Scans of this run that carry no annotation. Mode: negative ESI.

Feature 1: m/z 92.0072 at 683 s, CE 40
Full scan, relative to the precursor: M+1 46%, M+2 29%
BEGIN PEAKS
	53.558 <79%>
	56.243 <86%>
	58.581 <83%>
	66.286 <100%>
	71.148 <84%>
	74.448 <87%>
END PEAKS

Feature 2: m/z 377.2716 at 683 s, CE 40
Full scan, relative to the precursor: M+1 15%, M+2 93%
BEGIN PEAKS
	54.959 <19%>
	61.988 <50%>
	78.959 <31%>
	96.961 <90%>
	112.986 <21%>
	130.832 <22%>
	146.961 <25%>
	174.956 <100%>
	267.824 <26%>
	309.174 <25%>
	311.168 <47%>
END PEAKS

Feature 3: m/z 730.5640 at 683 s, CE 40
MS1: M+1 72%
BEGIN PEAKS
	78.959 <100%>
	96.970 <3%>
	140.011 <71%>
	141.015 <3%>
	152.995 <8%>
	156.006 <3%>
	180.042 <2%>
	196.038 <3%>
	267.232 <35%>
	268.235 <17%>
	269.246 <9%>
	279.232 <35%>
	280.235 <46%>
	281.247 <89%>
	282.251 <80%>
	283.255 <34%>
	284.263 <9%>
	465.325 <2%>
END PEAKS

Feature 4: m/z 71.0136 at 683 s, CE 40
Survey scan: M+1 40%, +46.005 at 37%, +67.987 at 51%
BEGIN PEAKS
	53.003 <4%>
	68.995 <8%>
	71.014 <100%>
END PEAKS

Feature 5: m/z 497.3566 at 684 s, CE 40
BEGIN PEAKS
	78.959 <23%>
	141.015 <1%>
	142.018 <6%>
	156.006 <2%>
	201.054 <3%>
	219.065 <3%>
	293.288 <1%>
	294.291 <8%>
	295.295 <30%>
	296.298 <67%>
	297.301 <100%>
	298.271 <1%>
	298.305 <47%>
	299.308 <18%>
END PEAKS

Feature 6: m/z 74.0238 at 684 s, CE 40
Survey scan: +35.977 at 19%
BEGIN PEAKS
	55.010 <1%>
	56.013 <7%>
	72.017 <9%>
	74.024 <100%>
END PEAKS

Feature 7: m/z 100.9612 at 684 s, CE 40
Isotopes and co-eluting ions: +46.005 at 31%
BEGIN PEAKS
	51.973 <1%>
	61.988 <2%>
	71.014 <2%>
	78.966 <3%>
	83.065 <1%>
	97.932 <1%>
	98.973 <10%>
	99.009 <2%>
	100.961 <100%>
END PEAKS

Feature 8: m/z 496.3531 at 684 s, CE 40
BEGIN PEAKS
	78.959 <29%>
	112.986 <2%>
	140.012 <1%>
	141.014 <2%>
	142.018 <10%>
	146.987 <2%>
	152.995 <2%>
	200.051 <1%>
	201.056 <1%>
	219.065 <3%>
	293.286 <7%>
	294.291 <23%>
	295.295 <57%>
	296.298 <100%>
	296.333 <1%>
	297.301 <75%>
	298.305 <31%>
	299.308 <13%>
END PEAKS

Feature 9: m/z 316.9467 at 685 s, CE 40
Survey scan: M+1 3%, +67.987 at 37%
BEGIN PEAKS
	59.013 <1%>
	66.054 <1%>
	84.032 <1%>
	112.986 <100%>
	113.989 <2%>
	218.265 <2%>
END PEAKS

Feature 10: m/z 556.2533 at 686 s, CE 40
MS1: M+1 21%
BEGIN PEAKS
	57.008 <9%>
	68.996 <15%>
	78.959 <100%>
	96.970 <15%>
	112.986 <13%>
	153.998 <13%>
	155.002 <11%>
	156.006 <59%>
	220.096 <15%>
	262.925 <11%>
	285.057 <11%>
	285.260 <12%>
	286.265 <17%>
	287.270 <17%>
	340.124 <11%>
	362.186 <50%>
END PEAKS

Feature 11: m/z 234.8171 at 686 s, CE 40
BEGIN PEAKS
	73.030 <3%>
	87.925 <3%>
	126.905 <100%>
	136.954 <2%>
	223.209 <2%>
	229.789 <3%>
	233.154 <34%>
	234.817 <27%>
END PEAKS

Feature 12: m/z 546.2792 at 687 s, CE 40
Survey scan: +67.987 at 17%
BEGIN PEAKS
	68.995 <1%>
	78.959 <14%>
	140.011 <4%>
	152.995 <4%>
	156.006 <5%>
	196.037 <2%>
	214.048 <4%>
	281.248 <100%>
	281.272 <1%>
	282.251 <68%>
	282.282 <2%>
	283.254 <17%>
	412.105 <2%>
	530.581 <1%>
END PEAKS

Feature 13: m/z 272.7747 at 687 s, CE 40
BEGIN PEAKS
	59.014 <2%>
	125.024 <1%>
	126.905 <100%>
	183.063 <1%>
	219.270 <1%>
	266.807 <1%>
	270.777 <20%>
	271.228 <2%>
	272.775 <18%>
END PEAKS

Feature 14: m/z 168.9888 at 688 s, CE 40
BEGIN PEAKS
	85.030 <100%>
	97.066 <53%>
	101.989 <49%>
	125.097 <93%>
	153.006 <73%>
END PEAKS

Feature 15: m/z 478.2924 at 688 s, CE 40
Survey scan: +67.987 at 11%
BEGIN PEAKS
	78.959 <10%>
	140.011 <5%>
	152.995 <2%>
	196.037 <3%>
	214.048 <4%>
	281.248 <100%>
	282.251 <77%>
	283.254 <20%>
END PEAKS

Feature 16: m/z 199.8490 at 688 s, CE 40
BEGIN PEAKS
	57.975 <100%>
	59.014 <5%>
	61.988 <3%>
	65.007 <1%>
	68.996 <2%>
	87.009 <3%>
	103.977 <1%>
	134.963 <1%>
	139.112 <7%>
	155.108 <2%>
	181.893 <1%>
	183.103 <2%>
	199.849 <5%>
END PEAKS

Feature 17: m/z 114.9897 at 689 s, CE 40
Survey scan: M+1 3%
BEGIN PEAKS
	68.996 <100%>
	69.999 <2%>
	84.991 <2%>
	98.025 <1%>
	99.926 <4%>
	112.986 <5%>
	113.003 <3%>
END PEAKS

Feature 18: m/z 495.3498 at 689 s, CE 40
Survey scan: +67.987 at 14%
BEGIN PEAKS
	78.959 <19%>
	142.018 <8%>
	152.995 <5%>
	200.051 <2%>
	219.063 <3%>
	291.281 <2%>
	292.284 <6%>
	293.288 <18%>
	294.291 <51%>
	295.295 <100%>
	295.329 <2%>
	296.264 <2%>
	296.298 <81%>
	296.324 <2%>
	297.267 <2%>
	297.301 <56%>
	298.305 <23%>
	299.308 <4%>
END PEAKS

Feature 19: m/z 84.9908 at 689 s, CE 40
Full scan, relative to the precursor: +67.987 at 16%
BEGIN PEAKS
	56.928 <34%>
	82.954 <40%>
	84.991 <100%>
END PEAKS

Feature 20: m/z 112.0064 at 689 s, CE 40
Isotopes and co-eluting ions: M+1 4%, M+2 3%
BEGIN PEAKS
	68.996 <100%>
	84.991 <3%>
END PEAKS

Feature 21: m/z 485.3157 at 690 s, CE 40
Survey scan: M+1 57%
BEGIN PEAKS
	78.959 <22%>
	112.985 <3%>
	142.018 <9%>
	156.005 <6%>
	201.054 <3%>
	219.064 <2%>
	281.248 <16%>
	282.251 <31%>
	282.283 <3%>
	283.222 <3%>
	283.255 <100%>
	283.288 <6%>
	284.258 <84%>
	284.291 <8%>
	285.261 <74%>
	285.295 <3%>
	286.264 <27%>
	287.268 <8%>
END PEAKS

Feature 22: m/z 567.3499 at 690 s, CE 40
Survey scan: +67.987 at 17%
BEGIN PEAKS
	61.988 <4%>
	70.010 <4%>
	78.959 <57%>
	128.953 <3%>
	141.015 <4%>
	142.018 <5%>
	152.995 <19%>
	201.054 <4%>
	205.959 <4%>
	219.063 <5%>
	228.991 <3%>
	295.294 <4%>
	296.298 <28%>
	297.301 <70%>
	298.305 <100%>
	299.308 <69%>
	410.783 <3%>
	546.066 <3%>
END PEAKS

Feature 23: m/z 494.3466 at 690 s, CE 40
BEGIN PEAKS
	78.959 <29%>
	112.985 <3%>
	140.011 <3%>
	142.018 <8%>
	152.995 <10%>
	281.248 <5%>
	282.251 <5%>
	290.277 <2%>
	291.282 <12%>
	292.285 <24%>
	293.288 <51%>
	294.291 <100%>
	295.260 <2%>
	295.294 <97%>
	296.264 <3%>
	296.298 <72%>
	297.301 <49%>
	298.303 <10%>
END PEAKS

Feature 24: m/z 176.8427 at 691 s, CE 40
BEGIN PEAKS
	118.966 <7%>
	146.961 <14%>
	176.843 <100%>
END PEAKS

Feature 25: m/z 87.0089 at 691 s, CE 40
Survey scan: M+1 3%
BEGIN PEAKS
	68.914 <11%>
	77.874 <11%>
	87.009 <100%>
END PEAKS

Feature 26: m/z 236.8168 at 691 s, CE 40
BEGIN PEAKS
	84.017 <3%>
	121.029 <4%>
	126.905 <100%>
	234.817 <6%>
	236.817 <37%>
END PEAKS

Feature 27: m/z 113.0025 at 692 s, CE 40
BEGIN PEAKS
	68.996 <100%>
	84.991 <3%>
	113.003 <3%>
END PEAKS

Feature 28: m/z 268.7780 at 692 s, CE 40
BEGIN PEAKS
	88.041 <5%>
	126.905 <100%>
	268.778 <22%>
END PEAKS

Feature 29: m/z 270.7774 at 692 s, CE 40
BEGIN PEAKS
	59.014 <2%>
	88.041 <5%>
	126.905 <100%>
	268.778 <7%>
	270.777 <29%>
END PEAKS

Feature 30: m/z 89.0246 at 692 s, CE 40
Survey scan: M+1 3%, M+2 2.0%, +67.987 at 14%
BEGIN PEAKS
	61.946 <2%>
	85.892 <2%>
	87.009 <3%>
	89.025 <100%>
END PEAKS

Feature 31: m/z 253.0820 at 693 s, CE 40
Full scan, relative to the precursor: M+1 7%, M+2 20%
BEGIN PEAKS
	59.013 <4%>
	68.995 <8%>
	71.050 <5%>
	96.961 <4%>
	112.986 <4%>
	152.968 <5%>
	160.872 <6%>
	253.082 <100%>
END PEAKS

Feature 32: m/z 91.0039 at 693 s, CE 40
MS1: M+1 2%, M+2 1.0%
BEGIN PEAKS
	51.160 <13%>
	61.612 <14%>
	79.105 <13%>
	89.025 <100%>
END PEAKS

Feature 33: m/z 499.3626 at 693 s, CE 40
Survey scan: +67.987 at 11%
BEGIN PEAKS
	78.959 <14%>
	141.015 <1%>
	142.018 <7%>
	156.006 <2%>
	201.054 <3%>
	218.061 <2%>
	219.064 <4%>
	295.295 <4%>
	296.298 <28%>
	297.301 <70%>
	298.305 <100%>
	299.308 <82%>
END PEAKS

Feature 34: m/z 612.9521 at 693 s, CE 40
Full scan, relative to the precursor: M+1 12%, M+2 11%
BEGIN PEAKS
	68.996 <2%>
	78.959 <15%>
	112.985 <2%>
	118.992 <12%>
	127.855 <2%>
	140.011 <2%>
	152.995 <6%>
	156.006 <5%>
	168.989 <10%>
	196.037 <7%>
	212.978 <3%>
	214.048 <2%>
	217.763 <1%>
	262.975 <7%>
	281.216 <3%>
	281.248 <100%>
	282.251 <8%>
	341.281 <1%>
END PEAKS

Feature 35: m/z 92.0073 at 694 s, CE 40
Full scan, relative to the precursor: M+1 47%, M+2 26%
BEGIN PEAKS
	52.058 <85%>
	52.538 <83%>
	62.095 <90%>
	73.734 <92%>
	77.578 <100%>
	80.438 <91%>
	84.552 <90%>
END PEAKS

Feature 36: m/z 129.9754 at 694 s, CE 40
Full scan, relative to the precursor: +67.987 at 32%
BEGIN PEAKS
	56.019 <2%>
	57.035 <2%>
	59.014 <3%>
	61.988 <100%>
	68.998 <2%>
	85.004 <3%>
	85.030 <5%>
	85.066 <4%>
	86.061 <2%>
	87.045 <14%>
	102.047 <8%>
	128.035 <4%>
END PEAKS

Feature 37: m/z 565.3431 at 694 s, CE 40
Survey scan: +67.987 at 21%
BEGIN PEAKS
	61.988 <4%>
	78.959 <59%>
	96.971 <2%>
	115.040 <2%>
	142.018 <9%>
	152.995 <11%>
	156.005 <2%>
	201.055 <3%>
	218.061 <3%>
	219.063 <2%>
	294.290 <11%>
	295.295 <30%>
	296.298 <66%>
	297.301 <100%>
	297.330 <3%>
	298.305 <48%>
	299.309 <16%>
	447.829 <2%>
END PEAKS

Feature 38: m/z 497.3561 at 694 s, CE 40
BEGIN PEAKS
	78.959 <12%>
	141.015 <2%>
	142.018 <6%>
	156.006 <2%>
	200.051 <2%>
	201.054 <2%>
	218.061 <1%>
	219.065 <3%>
	293.288 <1%>
	294.291 <10%>
	295.295 <28%>
	296.298 <68%>
	297.301 <100%>
	298.305 <51%>
	299.308 <19%>
END PEAKS

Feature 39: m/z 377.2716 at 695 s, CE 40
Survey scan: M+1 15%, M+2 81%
BEGIN PEAKS
	61.988 <36%>
	78.959 <17%>
	96.961 <100%>
	146.960 <24%>
	174.955 <28%>
	293.177 <88%>
	311.168 <23%>
END PEAKS

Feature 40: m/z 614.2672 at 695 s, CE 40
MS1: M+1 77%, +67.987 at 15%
BEGIN PEAKS
	68.996 <2%>
	78.959 <21%>
	96.970 <1%>
	112.986 <4%>
	118.992 <2%>
	140.011 <2%>
	141.849 <1%>
	152.995 <4%>
	156.005 <4%>
	168.989 <4%>
	196.038 <7%>
	212.979 <3%>
	214.048 <5%>
	262.975 <5%>
	281.248 <100%>
	282.251 <71%>
	283.254 <15%>
	331.799 <1%>
END PEAKS

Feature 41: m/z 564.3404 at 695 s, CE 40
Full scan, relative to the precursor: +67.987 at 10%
BEGIN PEAKS
	59.014 <4%>
	61.988 <12%>
	78.959 <58%>
	140.011 <3%>
	142.018 <12%>
	152.995 <21%>
	153.999 <4%>
	281.248 <5%>
	282.251 <10%>
	283.254 <4%>
	294.292 <20%>
	295.294 <62%>
	296.264 <4%>
	296.298 <100%>
	297.301 <82%>
	298.305 <37%>
	299.308 <6%>
	430.993 <3%>
END PEAKS

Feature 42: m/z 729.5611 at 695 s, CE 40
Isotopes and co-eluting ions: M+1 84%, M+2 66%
BEGIN PEAKS
	78.959 <64%>
	96.970 <3%>
	140.012 <37%>
	141.015 <3%>
	152.995 <5%>
	156.005 <5%>
	196.037 <2%>
	267.232 <16%>
	268.236 <7%>
	269.247 <2%>
	279.232 <43%>
	280.235 <45%>
	281.247 <100%>
	282.251 <66%>
	283.255 <25%>
	465.321 <2%>
	466.324 <2%>
	536.476 <2%>
END PEAKS

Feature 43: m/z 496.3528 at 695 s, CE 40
BEGIN PEAKS
	78.959 <14%>
	141.015 <2%>
	142.018 <7%>
	156.006 <1%>
	200.051 <2%>
	201.054 <2%>
	218.061 <2%>
	219.065 <3%>
	281.248 <2%>
	282.251 <2%>
	292.284 <2%>
	293.288 <7%>
	294.291 <22%>
	295.295 <58%>
	296.298 <100%>
	297.301 <77%>
	298.305 <34%>
	299.308 <13%>
END PEAKS

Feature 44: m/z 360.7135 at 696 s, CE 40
BEGIN PEAKS
	67.040 <1%>
	96.961 <50%>
	97.953 <1%>
	112.986 <2%>
	126.905 <100%>
	257.141 <2%>
	293.178 <61%>
	294.181 <11%>
	360.713 <17%>
END PEAKS

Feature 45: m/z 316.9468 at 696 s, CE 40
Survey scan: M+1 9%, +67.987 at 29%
BEGIN PEAKS
	55.624 <2%>
	58.895 <2%>
	62.883 <2%>
	71.955 <2%>
	112.606 <2%>
	112.986 <100%>
	186.490 <2%>
	222.496 <2%>
	276.370 <3%>
END PEAKS

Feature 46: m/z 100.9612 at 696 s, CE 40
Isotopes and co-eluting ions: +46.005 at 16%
BEGIN PEAKS
	61.957 <1%>
	71.014 <2%>
	78.966 <5%>
	98.972 <3%>
	100.961 <100%>
END PEAKS

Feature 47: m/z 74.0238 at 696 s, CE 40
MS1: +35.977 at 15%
BEGIN PEAKS
	56.013 <5%>
	66.921 <1%>
	72.008 <1%>
	72.017 <8%>
	74.024 <100%>
END PEAKS

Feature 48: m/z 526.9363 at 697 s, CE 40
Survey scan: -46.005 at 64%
BEGIN PEAKS
	68.996 <38%>
	78.959 <43%>
	112.986 <98%>
	134.987 <21%>
	152.995 <7%>
	155.002 <8%>
	156.006 <34%>
	200.954 <8%>
	281.247 <15%>
	282.250 <16%>
	283.254 <19%>
	295.295 <7%>
	296.298 <38%>
	297.301 <89%>
	298.305 <100%>
	299.308 <44%>
	325.323 <24%>
	326.331 <14%>
END PEAKS

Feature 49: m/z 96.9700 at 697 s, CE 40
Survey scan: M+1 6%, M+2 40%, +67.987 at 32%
BEGIN PEAKS
	77.965 <2%>
	78.959 <100%>
	79.958 <2%>
	96.970 <19%>
END PEAKS

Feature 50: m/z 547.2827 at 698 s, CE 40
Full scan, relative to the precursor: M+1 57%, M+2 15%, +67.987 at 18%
BEGIN PEAKS
	78.959 <10%>
	140.012 <4%>
	152.995 <4%>
	156.005 <2%>
	196.037 <3%>
	214.048 <5%>
	281.248 <100%>
	282.251 <77%>
	283.254 <33%>
	284.258 <7%>
	298.305 <1%>
END PEAKS

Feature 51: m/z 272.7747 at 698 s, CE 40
BEGIN PEAKS
	59.014 <2%>
	83.051 <1%>
	87.009 <1%>
	126.905 <100%>
	216.261 <1%>
	270.777 <22%>
	272.775 <19%>
END PEAKS

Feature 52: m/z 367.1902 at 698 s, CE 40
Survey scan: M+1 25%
BEGIN PEAKS
	50.912 <1%>
	61.988 <5%>
	67.915 <1%>
	68.996 <2%>
	96.961 <8%>
	100.968 <1%>
	105.019 <1%>
	112.986 <1%>
	116.962 <2%>
	141.043 <1%>
	144.837 <1%>
	177.092 <100%>
	178.095 <12%>
	200.954 <2%>
	367.190 <3%>
END PEAKS

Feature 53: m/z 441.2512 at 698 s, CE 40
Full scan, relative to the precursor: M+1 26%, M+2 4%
BEGIN PEAKS
	61.988 <1%>
	78.959 <41%>
	79.957 <7%>
	96.961 <100%>
	96.970 <55%>
	98.956 <2%>
	122.975 <5%>
	156.006 <4%>
	441.252 <15%>
END PEAKS

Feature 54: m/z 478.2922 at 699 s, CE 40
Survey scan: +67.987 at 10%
BEGIN PEAKS
	78.959 <9%>
	140.011 <5%>
	152.995 <2%>
	196.037 <3%>
	214.048 <4%>
	281.248 <100%>
	282.251 <74%>
	283.254 <20%>
END PEAKS

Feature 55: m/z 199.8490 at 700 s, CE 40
BEGIN PEAKS
	57.034 <1%>
	57.975 <100%>
	59.014 <3%>
	59.972 <1%>
	61.988 <1%>
	70.009 <1%>
	71.014 <2%>
	87.009 <3%>
	89.025 <2%>
	103.977 <2%>
	139.112 <11%>
	155.108 <2%>
	189.229 <1%>
	199.848 <2%>
END PEAKS

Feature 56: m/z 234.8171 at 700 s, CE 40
BEGIN PEAKS
	73.030 <5%>
	126.905 <100%>
	151.195 <3%>
	168.795 <3%>
	221.283 <3%>
	233.154 <48%>
	234.817 <33%>
END PEAKS

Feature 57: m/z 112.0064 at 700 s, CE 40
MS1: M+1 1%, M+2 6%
BEGIN PEAKS
	68.996 <100%>
	84.991 <3%>
END PEAKS

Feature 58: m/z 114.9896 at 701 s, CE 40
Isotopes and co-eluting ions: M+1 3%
BEGIN PEAKS
	68.996 <100%>
	69.999 <2%>
	72.045 <1%>
	84.991 <3%>
	98.025 <2%>
	99.926 <4%>
	112.986 <6%>
	113.003 <3%>
END PEAKS

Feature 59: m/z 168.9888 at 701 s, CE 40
BEGIN PEAKS
	51.910 <46%>
	68.995 <86%>
	78.959 <61%>
	85.030 <100%>
	97.066 <82%>
	99.009 <71%>
	125.061 <81%>
	125.097 <68%>
	153.007 <77%>
	168.989 <61%>
END PEAKS

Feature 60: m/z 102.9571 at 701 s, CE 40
BEGIN PEAKS
	59.014 <4%>
	61.988 <18%>
	74.024 <4%>
	99.926 <46%>
	100.926 <5%>
	100.961 <100%>
END PEAKS

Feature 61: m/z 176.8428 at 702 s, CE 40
BEGIN PEAKS
	118.966 <5%>
	146.961 <9%>
	174.891 <1%>
	176.843 <100%>
END PEAKS

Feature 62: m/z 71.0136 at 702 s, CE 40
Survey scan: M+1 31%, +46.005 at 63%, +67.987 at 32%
BEGIN PEAKS
	53.003 <4%>
	53.922 <1%>
	63.063 <1%>
	68.995 <8%>
	69.009 <1%>
	71.014 <100%>
END PEAKS

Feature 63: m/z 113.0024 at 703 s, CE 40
BEGIN PEAKS
	68.996 <100%>
	84.991 <3%>
	113.003 <4%>
END PEAKS

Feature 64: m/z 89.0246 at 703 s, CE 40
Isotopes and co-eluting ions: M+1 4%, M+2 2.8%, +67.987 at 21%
BEGIN PEAKS
	50.121 <3%>
	50.605 <3%>
	53.646 <3%>
	63.079 <3%>
	69.453 <4%>
	72.920 <3%>
	75.415 <3%>
	75.742 <3%>
	81.695 <3%>
	89.025 <100%>
END PEAKS

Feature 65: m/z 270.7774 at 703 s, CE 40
BEGIN PEAKS
	59.014 <2%>
	126.905 <100%>
	268.778 <7%>
	270.777 <30%>
END PEAKS

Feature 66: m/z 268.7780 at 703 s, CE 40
BEGIN PEAKS
	91.643 <1%>
	126.905 <100%>
	268.778 <21%>
END PEAKS

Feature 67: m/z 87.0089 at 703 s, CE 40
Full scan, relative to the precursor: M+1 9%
BEGIN PEAKS
	84.558 <17%>
	85.029 <17%>
	87.009 <100%>
END PEAKS

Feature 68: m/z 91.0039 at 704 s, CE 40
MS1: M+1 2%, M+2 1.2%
BEGIN PEAKS
	53.317 <14%>
	63.451 <11%>
	69.023 <12%>
	73.649 <12%>
	73.950 <13%>
	75.549 <15%>
	76.789 <15%>
	89.025 <100%>
END PEAKS

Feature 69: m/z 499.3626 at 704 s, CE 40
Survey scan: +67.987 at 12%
BEGIN PEAKS
	68.996 <3%>
	78.959 <34%>
	112.985 <4%>
	124.008 <1%>
	141.015 <3%>
	142.018 <17%>
	156.006 <5%>
	200.051 <6%>
	201.054 <10%>
	218.062 <1%>
	219.064 <5%>
	283.255 <1%>
	295.294 <6%>
	296.298 <30%>
	297.301 <75%>
	298.305 <100%>
	299.308 <83%>
END PEAKS

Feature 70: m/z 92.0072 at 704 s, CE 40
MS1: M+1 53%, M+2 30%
BEGIN PEAKS
	52.993 <96%>
	62.357 <100%>
END PEAKS

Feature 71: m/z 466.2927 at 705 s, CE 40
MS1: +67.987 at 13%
BEGIN PEAKS
	50.062 <1%>
	59.014 <1%>
	61.988 <3%>
	68.996 <1%>
	73.030 <1%>
	78.959 <18%>
	96.961 <1%>
	137.084 <1%>
	140.011 <6%>
	152.995 <7%>
	153.998 <1%>
	196.037 <5%>
	214.049 <3%>
	267.231 <2%>
	268.235 <6%>
	269.248 <100%>
	270.251 <86%>
	271.254 <24%>
END PEAKS

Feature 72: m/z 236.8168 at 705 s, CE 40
BEGIN PEAKS
	69.956 <3%>
	70.878 <3%>
	121.029 <8%>
	126.905 <100%>
	234.817 <8%>
	236.817 <54%>
END PEAKS

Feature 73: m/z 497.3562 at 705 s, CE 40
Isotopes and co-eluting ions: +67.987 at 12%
BEGIN PEAKS
	68.996 <4%>
	78.959 <37%>
	112.985 <4%>
	141.015 <5%>
	142.018 <12%>
	152.995 <3%>
	156.005 <5%>
	198.044 <2%>
	200.051 <8%>
	201.054 <11%>
	219.065 <4%>
	282.251 <4%>
	294.291 <8%>
	295.294 <32%>
	296.298 <68%>
	297.301 <100%>
	298.305 <56%>
	299.308 <20%>
END PEAKS

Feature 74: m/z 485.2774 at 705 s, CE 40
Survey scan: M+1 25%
BEGIN PEAKS
	78.959 <25%>
	79.957 <5%>
	96.961 <100%>
	122.975 <9%>
	142.018 <12%>
	156.005 <8%>
	201.055 <7%>
	282.254 <10%>
	282.291 <18%>
	283.254 <32%>
	283.294 <34%>
	284.258 <24%>
	284.297 <57%>
	285.261 <22%>
	285.301 <36%>
	286.265 <7%>
	286.303 <9%>
	485.278 <45%>
END PEAKS

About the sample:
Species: Caenorhabditis elegans
Treatment: heat shock
Method: negative mode
Fraction: 4-4.5 min
This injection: fractionation: fraction 4-4.5 min
Study: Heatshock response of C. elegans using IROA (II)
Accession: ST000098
